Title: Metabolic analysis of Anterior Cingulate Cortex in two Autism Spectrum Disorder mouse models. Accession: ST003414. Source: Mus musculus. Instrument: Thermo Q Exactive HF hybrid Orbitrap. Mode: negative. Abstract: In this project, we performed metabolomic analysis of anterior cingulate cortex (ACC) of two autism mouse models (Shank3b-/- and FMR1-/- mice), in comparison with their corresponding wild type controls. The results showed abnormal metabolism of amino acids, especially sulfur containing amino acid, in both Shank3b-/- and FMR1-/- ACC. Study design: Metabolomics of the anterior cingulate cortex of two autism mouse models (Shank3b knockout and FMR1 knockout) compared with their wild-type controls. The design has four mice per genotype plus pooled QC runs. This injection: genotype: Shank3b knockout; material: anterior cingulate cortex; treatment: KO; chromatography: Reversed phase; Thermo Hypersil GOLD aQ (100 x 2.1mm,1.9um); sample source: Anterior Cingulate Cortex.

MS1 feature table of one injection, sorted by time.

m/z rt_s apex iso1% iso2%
349.2028 718 3.6e5 27 -
205.9429 718 2.8e5 - -
299.7771 718 1.8e5 - -
258.8652 718 1.8e5 - -
157.9451 718 1.5e5 - -
162.9401 718 1.4e5 - -
327.2185 718 1.4e5 - -
222.0231 718 1.7e5 - -
377.2338 718 1.6e5 - -
377.2012 719 6.9e5 22 -
131.9448 719 6.1e5 - -
420.2517 719 5.8e5 24 -
115.8990 719 5.0e5 - -
128.9502 719 2.7e5 - -
119.9248 719 2.3e5 - -
270.2081 719 2.0e5 - -
749.4990 719 2.0e5 41 -
259.8649 719 1.7e5 - -
410.2227 719 1.7e5 - -
279.1279 719 1.4e5 - -
211.1345 719 1.1e5 - -
331.1926 719 1.1e5 - -
241.8545 719 1.1e5 - -
115.9445 719 4.6e5 - -
101.9341 719 4.2e5 - -
115.9162 719 2.1e5 - -
115.9164 719 1.9e5 - -
314.7855 719 1.8e5 - -
197.0229 719 1.5e5 - -
196.0265 720 1.8e5 - -
144.9239 720 1.2e5 - -
260.8612 720 5.5e5 - -
204.0306 720 3.0e5 - -
274.8770 720 2.7e5 - -
202.9496 720 1.8e5 - -
283.1922 721 2.8e5 - -
239.0343 721 1.0e5 - -
115.9447 721 4.0e5 - -
245.1764 721 2.3e5 - -
375.2200 721 1.8e5 - -
132.9006 722 1.8e5 - -
261.8614 722 1.5e5 - -
325.1488 723 4.4e5 19 -
228.8755 723 1.3e5 - -
230.8701 723 1.0e6 - -
1133.2707 723 1.5e5 - -
321.0582 723 1.4e5 - -
236.0391 723 1.1e5 - -
228.9465 724 2.6e5 - -
755.1780 724 1.1e5 - -
755.3454 724 1.1e5 - -
136.8922 724 1.1e6 - -
111.2974 724 7.8e5 - -
511.0885 724 7.2e5 29 12
485.0921 724 6.6e5 35 -
198.8649 724 5.1e5 - -
585.0176 724 4.5e5 45 -
555.0955 724 4.3e5 45 -
135.8953 724 3.9e5 - -
499.1774 724 3.7e5 - -
218.8527 724 3.4e5 - -
111.2999 724 3.4e5 - -
611.0146 724 3.2e5 52 -
249.1172 724 2.9e5 - -
498.1805 724 2.4e5 - -
562.1264 724 2.4e5 - -
599.1033 724 2.3e5 42 -
265.1087 724 2.2e5 - -
111.5484 724 2.1e5 - -
554.0988 724 2.0e5 - -
421.1437 724 1.9e5 - -
510.0918 724 1.8e5 - -
598.1068 724 1.5e5 - -
586.1951 724 1.4e5 - -
587.1927 724 1.2e5 - -
542.1879 724 1.1e5 - -
610.0177 724 1.1e5 - -
569.1116 724 1.1e5 - -
201.8595 725 1.2e6 - -
141.9290 725 9.4e5 - -
241.1815 725 4.8e5 18 -
202.8579 725 2.8e5 - -
162.9346 725 2.6e5 - -
242.9621 725 2.5e5 - -
457.2052 725 1.8e5 - -
173.0284 725 1.4e5 - -
137.8924 725 1.3e5 - -
385.1666 725 1.1e5 - -
143.9255 726 4.1e5 - -
242.8506 726 3.6e5 - -
237.9719 726 1.1e5 - -
309.1716 726 6.8e5 19 -
543.2975 726 6.2e5 33 -
334.0840 726 3.8e5 - -
116.9053 726 2.3e5 - -
333.0865 726 3.3e5 - -
297.0479 726 3.1e5 - -
331.2497 726 2.7e5 25 -
239.1271 726 2.2e5 - -
1164.7930 726 1.3e5 - -
